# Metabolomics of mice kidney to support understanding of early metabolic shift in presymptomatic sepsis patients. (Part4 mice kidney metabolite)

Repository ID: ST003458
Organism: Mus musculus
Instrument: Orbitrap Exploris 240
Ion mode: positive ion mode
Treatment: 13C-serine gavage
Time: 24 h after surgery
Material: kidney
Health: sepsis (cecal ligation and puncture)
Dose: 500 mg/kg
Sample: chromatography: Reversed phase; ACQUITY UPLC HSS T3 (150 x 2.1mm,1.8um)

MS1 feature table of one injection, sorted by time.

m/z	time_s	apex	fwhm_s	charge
394.744	357	8.4e5	3	-
304.151	357	8.1e5	3	-
345.145	357	7.7e5	3	-
268.184	357	7.4e5	3	-
614.807	357	7.0e5	4	2
475.251	357	6.7e5	3	-
393.226	357	5.4e5	6	-
360.213	357	4.8e5	3	-
497.234	357	4.7e5	2	-
584.365	357	4.4e5	3	-
460.289	357	3.9e5	3	-
253.152	358	2.6e6	3	1
755.077	358	1.5e6	3	3
657.321	358	1.0e6	3	-
483.316	358	1.0e6	3	1
313.122	358	1.0e6	4	-
579.326	358	1.0e6	3	-
566.811	358	1.0e6	3	-
486.304	358	9.5e5	3	2
388.219	358	9.2e5	3	-
557.809	358	7.6e5	3	2
446.225	358	7.1e5	3	-
566.560	358	6.8e5	3	2
237.123	358	6.5e5	3	-
414.237	358	5.5e5	6	-
629.355	358	4.2e5	3	-
698.375	358	4.0e5	3	3
199.144	358	2.1e6	3	-
310.174	358	1.6e6	3	-
361.198	358	1.6e6	3	-
666.362	358	1.1e6	3	2
580.692	358	8.1e5	3	3
735.390	358	6.9e5	2	-
548.767	358	6.8e5	3	-
503.319	358	6.3e5	3	-
601.367	358	6.2e5	2	-
652.852	358	6.1e5	3	2
435.570	358	5.6e5	3	-
426.235	358	5.5e5	3	2
585.372	358	4.1e5	4	-
613.860	358	3.9e5	4	2
246.145	359	2.4e6	3	-
831.421	359	1.7e6	4	1
702.379	359	1.4e6	3	1
617.705	359	1.2e6	2	3
473.573	359	1.1e6	3	3
709.856	359	1.0e6	3	2
425.251	359	1.0e6	3	-
460.276	359	9.6e5	2	-
334.161	359	9.6e5	3	-
325.140	359	7.5e5	3	-
433.302	359	6.5e5	3	-
444.294	359	6.5e5	5	-
268.127	359	6.4e5	3	-
853.403	359	6.2e5	3	1
482.783	359	5.9e5	3	-
293.190	359	5.8e5	3	2
572.312	359	5.1e5	3	3
185.128	359	5.1e5	4	-
406.243	359	4.8e5	3	-
463.781	359	4.0e5	3	-
643.361	359	2.8e6	3	2
429.243	359	1.6e6	3	3
503.543	359	1.5e6	3	2
503.793	359	1.3e6	3	-
542.293	359	1.2e6	3	2
332.218	359	1.1e6	3	-
451.248	359	1.1e6	3	2
658.703	359	9.1e5	3	3
283.126	359	8.3e5	3	-
601.335	359	7.9e5	4	1
678.382	359	7.1e5	3	3
335.188	359	6.1e5	3	-
689.362	359	5.3e5	3	-
462.238	360	1.3e6	3	-
255.132	360	1.2e6	3	-
580.620	360	1.2e6	3	3
215.139	360	7.8e5	3	-
120.065	360	6.7e5	3	-
254.094	360	5.3e5	3	-
427.253	360	5.2e5	2	-
133.086	360	5.1e5	3	-
507.269	360	4.8e5	3	2
387.224	360	4.4e5	4	-
572.341	360	4.3e5	3	-
204.136	360	4.1e5	3	-
576.020	361	3.0e6	3	3
251.106	361	1.5e6	3	-
364.755	361	1.4e6	3	2
478.337	361	1.2e6	3	2
538.810	361	1.1e6	3	2
359.229	361	7.7e5	3	-
256.175	361	7.1e5	3	-
621.382	361	4.7e5	3	-
379.712	361	4.2e5	3	-
552.777	361	3.9e5	3	-
439.224	362	2.6e6	3	2
219.134	362	2.4e6	3	-
304.187	362	2.2e6	3	-
423.222	362	1.6e6	3	2
317.179	362	1.3e6	3	3
401.287	362	1.0e6	5	1
229.118	362	7.9e5	3	-
326.169	362	7.1e5	3	-
201.123	362	6.2e5	3	-
282.143	362	4.0e5	5	-
508.975	362	3.9e5	3	-
302.208	362	1.9e6	3	1
648.689	362	1.7e6	3	3
510.267	362	1.5e6	3	3
694.734	362	1.3e6	3	3
384.214	362	1.2e6	3	3
293.117	362	9.2e5	2	-
628.378	362	8.2e5	3	-
290.171	362	8.0e5	3	-
345.213	362	7.8e5	3	-
488.320	362	6.5e5	6	-
728.874	362	5.8e5	3	-
213.160	362	4.8e5	8	-
334.140	362	4.8e5	3	-
764.899	362	4.8e5	3	-
486.254	362	4.3e5	3	-
630.844	362	4.3e5	3	2
171.113	362	4.0e5	3	-
324.190	362	4.0e5	3	-
296.158	363	1.8e6	3	-
474.292	363	1.3e6	3	-
581.869	363	7.6e5	3	2
310.140	363	7.1e5	3	-
332.182	363	6.7e5	3	-
553.802	363	6.1e5	3	2
104.053	363	6.1e5	3	-
221.095	363	6.0e5	3	-
728.096	363	5.9e5	3	3
555.331	363	5.5e5	3	3
445.241	363	4.3e5	3	1
455.742	363	4.0e5	3	-
571.317	363	3.9e5	3	2
292.133	364	1.8e6	3	-
428.274	364	1.2e6	3	2
570.348	364	1.0e6	3	-
428.525	364	9.0e5	3	-
431.262	364	8.2e5	3	-
502.324	364	7.9e5	3	-
451.266	364	7.4e5	3	-
654.358	364	6.5e5	3	-
641.362	364	6.1e5	3	-
375.187	364	5.0e5	4	-
581.627	364	4.7e5	4	-
257.093	364	4.4e5	3	-
293.153	364	4.3e5	6	-
467.223	364	4.2e5	4	-
415.255	364	3.9e5	3	-
260.161	364	2.1e6	3	1
501.340	364	1.7e6	3	1
516.778	364	1.3e6	3	-
643.341	364	1.0e6	3	-
242.150	364	8.4e5	3	-
587.315	364	7.8e5	3	-
453.259	364	7.0e5	3	2
456.767	364	6.1e5	3	2
479.296	364	6.0e5	3	2
317.147	364	4.9e5	3	-
306.179	364	4.8e5	3	-
611.350	364	4.8e5	3	-
542.682	364	4.5e5	3	-
580.692	364	4.5e5	3	3
771.403	364	4.2e5	3	-
589.010	364	3.9e5	3	-
771.154	364	3.8e5	3	2
592.816	365	1.1e6	3	2
490.306	365	1.1e6	3	1
363.201	365	1.1e6	3	-
244.154	365	8.8e5	3	-
275.100	365	7.8e5	3	-
612.387	365	7.2e5	3	3
350.172	365	5.8e5	4	-
402.235	365	5.3e5	5	-
687.716	365	5.1e5	3	-
536.829	365	4.1e5	3	-
490.744	365	4.0e5	3	-
656.392	365	3.0e6	3	2
352.187	365	2.3e6	3	1
302.111	365	1.5e6	3	-
347.208	365	1.5e6	3	-
393.226	365	1.4e6	3	-
700.066	365	1.1e6	3	3
515.283	365	1.1e6	3	-
263.103	365	1.1e6	3	-
374.169	365	1.1e6	2	-
605.693	365	9.9e5	3	3
407.266	365	9.6e5	4	1
471.256	365	9.1e5	3	1
361.209	365	8.9e5	3	-
116.071	365	8.5e5	17	-
563.666	365	7.5e5	2	3
537.265	365	6.8e5	3	-
585.824	365	4.4e5	3	-
488.777	365	4.1e5	3	-
584.304	366	2.8e6	3	1
